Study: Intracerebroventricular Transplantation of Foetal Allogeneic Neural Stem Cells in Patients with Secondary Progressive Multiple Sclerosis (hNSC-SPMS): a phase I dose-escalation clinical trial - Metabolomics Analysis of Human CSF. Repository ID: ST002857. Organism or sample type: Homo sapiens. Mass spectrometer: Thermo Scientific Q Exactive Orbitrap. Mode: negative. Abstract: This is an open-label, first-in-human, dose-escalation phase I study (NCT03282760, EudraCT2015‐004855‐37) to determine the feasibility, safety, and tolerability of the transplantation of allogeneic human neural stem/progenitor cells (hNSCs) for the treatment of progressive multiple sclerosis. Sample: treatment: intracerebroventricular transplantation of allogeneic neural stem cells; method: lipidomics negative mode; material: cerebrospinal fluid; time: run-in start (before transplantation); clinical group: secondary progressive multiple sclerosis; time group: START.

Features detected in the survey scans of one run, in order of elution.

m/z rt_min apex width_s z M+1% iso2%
306.9612 3.03 6.4e4 7 - - -
703.1441 3.03 6.2e4 4 - - -
1355.2804 3.03 6.1e4 3 - - -
397.3324 3.03 5.7e4 7 - - -
886.1111 3.03 5.3e4 8 - - -
317.0187 3.03 5.1e4 7 - - -
681.1508 3.03 5.0e4 5 - - -
563.1302 3.03 4.8e4 6 - - -
772.1171 3.03 4.6e4 5 - - -
227.0287 3.03 4.1e4 7 - - -
565.0166 3.04 4.5e4 8 - - -
193.0351 3.04 4.5e4 3 - - -
755.1324 3.05 1.2e5 9 - - -
833.0815 3.05 5.4e4 5 - - -
1357.2757 3.05 4.9e4 5 1 122 -
1207.2551 3.05 4.4e4 6 1 114 -
1344.2103 3.06 1.1e5 2 1 92 67
832.0836 3.06 6.0e4 8 - - -
717.1052 3.07 7.6e4 7 1 57 42
757.1325 3.07 5.4e4 4 - - -
193.0978 3.07 3.3e4 35 - - -
207.0873 3.07 2.9e4 8 - - -
216.1237 3.07 2.3e4 5 - - -
1298.3085 3.08 3.2e4 2 - - -
150.0663 3.09 6.5e4 48 - - -
195.1135 3.09 3.9e4 80 - - -
207.1134 3.09 3.8e4 52 - - -
872.1662 3.09 3.3e4 7 - - -
767.2061 3.09 2.9e4 3 - - -
157.0610 3.10 3.1e4 80 - - -
248.1406 3.10 2.7e4 40 - - -
715.1263 3.11 5.4e4 5 - - -
180.1023 3.12 3.3e4 41 - - -
668.1423 3.12 1.1e5 7 - - -
721.1266 3.12 7.9e4 2 1 38 82
750.1430 3.12 5.6e4 4 - - -
327.0942 3.12 5.6e4 5 - - -
716.1262 3.12 4.4e4 4 - - -
801.1245 3.12 4.3e4 7 - - -
802.1231 3.12 3.6e4 5 - - -
627.1468 3.12 3.1e4 5 - - -
819.1373 3.12 2.6e4 5 - - -
689.1134 3.12 2.4e4 5 - - -
329.0218 3.12 1.7e4 2 - - -
524.1125 3.12 1.5e4 3 - - -
816.5761 3.13 2.0e4 3 - - -
445.3535 3.14 7.7e4 4 1 30 -
387.0613 3.14 4.0e4 9 - - -
661.1257 3.14 3.0e4 3 - - -
898.1874 3.14 2.7e4 5 - - -
833.1907 3.15 1.1e5 3 - - -
625.1489 3.15 1.0e5 3 1 56 -
223.3748 3.15 7.9e4 4 - - -
669.1747 3.15 7.3e4 7 1 49 -
835.1890 3.15 6.5e4 5 1 50 29
869.1670 3.15 5.0e4 4 1 81 93
817.2134 3.15 4.6e4 3 1 77 66
463.0600 3.15 4.3e4 3 1 44 -
955.1225 3.15 3.5e4 13 - - -
841.2247 3.15 3.4e4 4 - - -
646.1312 3.15 3.0e4 6 - - -
227.0289 3.15 2.3e4 6 - - -
223.1197 3.15 2.1e4 14 - - -
283.1665 3.15 9.0e4 41 - - -
269.1511 3.15 5.5e4 35 - - -
143.0452 3.15 4.4e4 48 - - -
815.1803 3.15 4.3e4 5 - - -
817.1770 3.15 3.6e4 2 - - -
208.1086 3.15 2.3e4 37 - - -
239.1402 3.15 2.3e4 37 - - -
657.1586 3.15 2.2e4 5 - - -
210.1244 3.15 2.0e4 5 - - -
881.0841 3.15 1.9e4 3 - - -
971.2050 3.16 2.4e4 2 1 97 -
970.2072 3.16 2.1e4 3 - - -
279.1717 3.16 2.1e4 13 - - -
824.1468 3.17 8.2e4 4 - - -
761.1504 3.17 5.6e4 5 1 66 48
953.1238 3.17 4.0e4 11 - - -
202.0290 3.17 3.4e4 7 - - -
657.0664 3.17 2.7e4 6 - - -
728.1097 3.17 2.5e4 5 - - -
1043.2437 3.17 2.0e4 4 - - -
825.1462 3.18 7.3e4 7 1 84 51
425.3638 3.18 3.8e4 10 - - -
645.1311 3.18 3.7e4 12 - - -
921.1342 3.18 2.1e4 4 - - -
261.1457 3.18 1.4e4 2 - - -
639.1282 3.19 2.3e4 2 - - -
381.3741 3.19 1.6e4 3 - - -
790.1449 3.20 9.2e4 8 - - -
791.1436 3.20 8.1e4 4 1 59 -
521.1013 3.20 8.0e4 5 1 30 -
647.1310 3.20 1.9e4 4 - - -
669.1427 3.21 2.6e4 4 - - -
654.1453 3.21 2.1e4 3 - - -
288.0308 3.21 1.6e4 3 - - -
789.1457 3.22 1.1e5 8 - - -
167.0898 3.22 1.8e4 30 - - -
220.1091 3.22 1.3e4 4 - - -
